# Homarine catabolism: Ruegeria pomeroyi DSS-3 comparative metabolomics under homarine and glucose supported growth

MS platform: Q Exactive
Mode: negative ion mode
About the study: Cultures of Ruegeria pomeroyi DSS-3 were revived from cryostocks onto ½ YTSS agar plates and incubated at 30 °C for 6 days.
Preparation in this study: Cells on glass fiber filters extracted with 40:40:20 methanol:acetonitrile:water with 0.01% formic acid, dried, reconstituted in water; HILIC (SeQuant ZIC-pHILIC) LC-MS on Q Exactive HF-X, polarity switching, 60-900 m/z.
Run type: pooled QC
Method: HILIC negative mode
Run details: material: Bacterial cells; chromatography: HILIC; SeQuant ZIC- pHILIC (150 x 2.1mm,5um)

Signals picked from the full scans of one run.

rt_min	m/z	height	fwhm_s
18.07	61.017	7.4e4	10
18.08	117.091	4.7e4	33
18.15	214.081	8.2e4	24
18.15	329.030	4.6e4	12
18.18	61.017	8.1e4	8
18.18	338.895	5.0e4	12
18.18	122.071	3.9e4	27
18.19	76.003	4.4e4	16
18.21	227.057	5.1e4	25
18.21	100.945	4.0e4	44
18.23	89.013	8.0e4	6
18.23	158.071	4.5e4	22
18.23	158.035	4.4e4	7
18.23	84.989	4.2e4	27
18.23	243.100	3.7e4	13
18.23	155.045	3.6e4	23
18.24	119.035	3.3e4	4
18.26	107.037	4.2e4	40
18.26	232.924	4.1e4	22
18.27	177.041	4.9e4	6
18.27	169.051	4.2e4	9
18.27	153.030	4.0e4	23
18.29	146.024	4.0e4	24
18.30	133.013	3.3e4	8
18.32	61.036	8.5e4	14
18.34	68.994	5.6e4	96
18.37	61.017	1.0e5	7
18.37	61.026	6.1e4	84
18.38	61.004	5.1e4	38
18.38	95.060	4.0e4	11
18.38	203.057	3.5e4	22
18.40	239.105	3.4e4	6
18.46	129.055	4.6e4	55
18.48	157.086	3.7e4	10
18.49	61.027	4.5e4	18
18.49	338.894	3.8e4	6
18.49	168.077	3.7e4	16
18.51	179.057	7.7e4	14
18.51	177.041	5.4e4	25
18.51	165.041	3.8e4	48
